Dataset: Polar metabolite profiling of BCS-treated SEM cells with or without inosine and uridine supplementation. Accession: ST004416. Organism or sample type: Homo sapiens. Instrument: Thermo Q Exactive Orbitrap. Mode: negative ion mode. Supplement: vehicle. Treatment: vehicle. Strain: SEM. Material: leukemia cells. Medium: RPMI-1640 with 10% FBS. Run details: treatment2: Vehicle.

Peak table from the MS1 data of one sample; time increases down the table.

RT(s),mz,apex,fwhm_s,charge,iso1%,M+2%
112,786.533,6.8e5,23,-,-,-
112,747.520,6.2e5,16,-,-,-
112,776.561,2.2e5,7,-,-,-
113,818.559,7.3e5,31,-,-,-
113,128.037,5.0e5,29,-,-,-
113,871.594,4.8e5,5,-,-,-
113,869.579,4.0e5,7,-,-,-
113,821.537,2.7e5,8,-,-,-
114,834.532,7.2e5,19,-,-,-
114,822.581,4.9e5,8,-,-,-
114,108.003,4.7e5,17,-,-,-
114,76.970,4.1e5,23,-,-,-
114,749.536,3.4e5,9,-,-,-
115,792.542,1.5e6,25,-,-,-
115,913.583,4.6e5,7,-,-,-
115,269.248,4.3e5,24,-,-,-
115,794.553,3.3e5,8,-,-,-
116,749.192,1.4e6,18,1,43,-
116,248.080,9.1e5,18,-,-,-
116,812.547,5.1e5,13,-,-,-
116,269.212,4.8e5,9,-,-,-
116,268.983,3.9e5,9,-,-,-
116,843.564,3.2e5,8,-,-,-
118,735.174,1.3e6,15,-,-,-
118,863.570,1.2e6,13,-,-,-
118,506.978,8.7e5,25,-,-,-
118,836.549,8.6e5,26,-,-,-
118,764.528,8.5e5,24,-,-,-
118,265.148,8.4e5,13,-,-,-
118,861.554,8.3e5,21,-,-,-
118,135.031,7.6e5,16,-,-,-
118,332.992,7.0e5,7,-,-,-
118,760.518,6.6e5,22,-,-,-
118,279.160,5.9e5,22,-,-,-
118,763.208,5.8e5,21,-,-,-
118,722.515,4.8e5,13,-,-,-
118,153.990,4.5e5,7,-,-,-
118,872.604,4.3e5,9,-,-,-
118,94.995,4.1e5,8,-,-,-
119,422.758,1.0e6,8,-,-,-
119,378.806,1.0e6,6,-,-,-
119,365.991,9.7e5,22,-,-,-
119,870.591,8.3e5,21,-,-,-
119,793.547,7.4e5,17,-,-,-
119,241.218,7.0e5,16,-,-,-
119,225.927,5.2e5,7,-,-,-
119,106.996,5.1e5,11,-,-,-
119,156.002,4.5e5,6,-,-,-
120,455.972,1.5e6,17,-,-,-
120,281.248,9.2e5,21,-,-,-
120,154.985,7.6e5,9,-,-,-
120,482.254,7.1e5,13,-,-,-
121,334.001,1.0e6,10,-,-,-
121,108.004,9.6e5,15,-,-,-
121,326.188,9.2e5,32,-,-,-
121,154.997,9.2e5,14,-,-,-
121,363.979,6.6e5,16,-,-,-
121,375.249,6.5e5,13,-,-,-
121,225.011,5.5e5,18,-,-,-
121,138.987,5.2e5,10,-,-,-
121,765.531,4.3e5,13,-,-,-
122,350.016,1.6e6,11,-,-,-
122,318.998,1.5e6,19,-,-,-
122,846.592,1.5e6,70,1,62,-
122,94.753,1.5e6,17,-,-,-
122,105.752,1.5e6,19,-,-,-
122,179.018,1.4e6,14,-,-,-
122,122.992,1.4e6,15,-,-,-
122,185.970,1.4e6,14,-,-,-
122,766.545,1.4e6,56,-,-,-
122,423.234,1.3e6,9,-,-,-
122,379.208,1.3e6,5,-,-,-
122,124.000,1.3e6,19,-,-,-
122,848.606,1.2e6,29,1,79,-
122,748.531,8.1e5,24,-,-,-
122,289.024,6.7e5,17,-,-,-
122,312.172,6.3e5,21,-,-,-
122,742.542,5.6e5,23,-,-,-
122,154.964,5.4e5,23,-,-,-
122,110.992,5.0e5,19,-,-,-
123,422.766,1.5e6,13,-,-,-
123,878.977,1.3e6,13,1,63,-
123,382.998,1.2e6,15,-,-,-
123,337.012,1.1e6,16,-,-,-
123,456.964,1.1e6,14,-,-,-
123,767.547,1.1e6,11,-,-,-
123,750.549,1.0e6,30,-,-,-
123,227.017,8.9e5,15,-,-,-
123,316.011,8.6e5,14,-,-,-
123,744.557,7.6e5,21,-,-,-
123,675.103,7.0e5,11,-,-,-
123,94.336,6.0e5,14,-,-,-
123,182.029,5.6e5,18,-,-,-
125,547.962,1.1e6,13,-,-,-
125,852.003,1.0e6,13,-,-,-
125,379.046,9.5e5,19,-,-,-
125,251.096,9.2e5,22,-,-,-
125,229.986,7.9e5,17,-,-,-
125,150.016,5.8e5,21,-,-,-
125,94.996,5.8e5,7,-,-,-
125,94.337,5.3e5,16,-,-,-
125,868.986,5.2e5,16,-,-,-
125,288.016,4.8e5,21,-,-,-
125,717.393,4.7e5,7,-,-,-
126,210.041,1.0e6,15,-,-,-
126,366.982,8.9e5,16,-,-,-
126,498.289,8.0e5,8,-,-,-
126,106.996,5.0e5,9,-,-,-
126,485.992,4.8e5,10,-,-,-
126,185.156,4.7e5,9,-,-,-
126,107.992,3.6e5,8,-,-,-
126,224.166,2.9e5,9,-,-,-
127,257.989,1.3e6,19,-,-,-
127,763.565,1.1e6,23,1,32,-
127,153.992,1.1e6,14,-,-,-
127,722.516,4.4e5,24,-,-,-
127,156.002,3.6e5,10,-,-,-
128,171.140,1.2e6,14,-,-,-
128,423.043,9.6e5,8,-,-,-
128,423.224,9.1e5,11,-,-,-
128,798.252,7.2e5,8,-,-,-
128,274.002,6.4e5,18,-,-,-
128,336.327,5.6e5,15,-,-,-
128,834.532,4.6e5,9,-,-,-
128,340.203,4.2e5,14,-,-,-
128,629.341,4.1e5,14,-,-,-
128,230.995,3.9e5,11,-,-,-
129,135.987,7.4e5,18,-,-,-
129,154.998,7.0e5,3,-,-,-
129,751.552,3.7e5,31,-,-,-
130,143.109,1.3e6,10,-,-,-
130,682.014,1.1e6,11,-,-,-
130,842.560,3.7e5,25,-,-,-
130,262.988,3.0e5,9,-,-,-
131,333.091,1.4e6,14,1,17,-
131,289.102,5.8e5,14,-,-,-
131,227.998,2.3e5,5,-,-,-
131,211.098,2.3e5,8,-,-,-
133,205.160,1.1e6,20,-,-,-
133,673.369,3.6e5,15,-,-,-
133,860.615,3.2e5,14,-,-,-
133,768.554,2.5e5,20,-,-,-
134,884.542,2.4e5,14,-,-,-
135,212.076,1.6e6,18,1,14,-
135,129.094,8.5e5,10,-,-,-
135,226.182,3.0e5,15,-,-,-
136,171.104,9.3e5,11,-,-,-
136,236.039,3.3e5,11,-,-,-
136,790.552,2.8e5,10,-,-,-
137,241.085,3.7e5,9,-,-,-
137,165.042,3.1e5,10,-,-,-
137,256.156,2.9e5,7,-,-,-
137,145.088,1.6e5,10,-,-,-
138,214.146,1.5e6,7,1,10,-
138,148.995,1.2e6,3,-,-,-
138,241.145,6.4e5,8,-,-,-
138,183.103,4.4e5,9,-,-,-
138,157.088,2.9e5,18,-,-,-
138,843.564,2.3e5,8,-,-,-
138,101.025,2.1e5,11,-,-,-
138,163.078,2.1e5,20,-,-,-
138,199.098,1.8e5,15,-,-,-
139,115.078,1.2e6,8,-,-,-
139,243.160,4.8e5,9,-,-,-
139,258.171,4.5e5,13,-,-,-
139,209.010,2.9e5,9,-,-,-
139,136.042,1.6e5,12,-,-,-
139,393.768,1.5e5,9,-,-,-
139,161.010,1.3e5,8,-,-,-
141,135.058,1.5e6,3,-,-,-
141,438.991,6.1e5,18,-,-,-
141,109.042,2.9e5,6,-,-,-
141,96.009,1.7e5,20,-,-,-
142,121.078,2.1e5,7,-,-,-
143,135.031,6.9e5,14,-,-,-
143,206.005,4.3e5,12,-,-,-
143,207.013,4.0e5,10,-,-,-
143,200.003,3.2e5,9,-,-,-
143,153.024,2.9e5,7,-,-,-
143,121.042,2.8e5,8,-,-,-
143,122.026,2.1e5,26,-,-,-
143,667.997,1.7e5,7,-,-,-
143,94.995,1.6e5,14,-,-,-
143,112.989,1.5e5,22,-,-,-
144,192.013,9.7e5,12,-,-,-
144,623.981,5.0e5,10,-,-,-
144,173.119,4.2e5,12,-,-,-
144,185.083,3.0e5,17,-,-,-
144,200.130,2.5e5,17,-,-,-
144,136.061,2.3e5,14,-,-,-
144,861.618,1.8e5,22,-,-,-
144,71.889,1.4e5,15,-,-,-
145,199.976,1.3e6,13,-,-,-
145,125.989,9.7e5,10,-,-,-
145,141.984,6.1e5,9,-,-,-
145,279.992,5.4e5,8,-,-,-
145,350.016,4.7e5,18,-,-,-
145,126.997,4.4e5,10,-,-,-
145,127.986,4.3e5,7,-,-,-
145,166.016,1.8e5,14,-,-,-
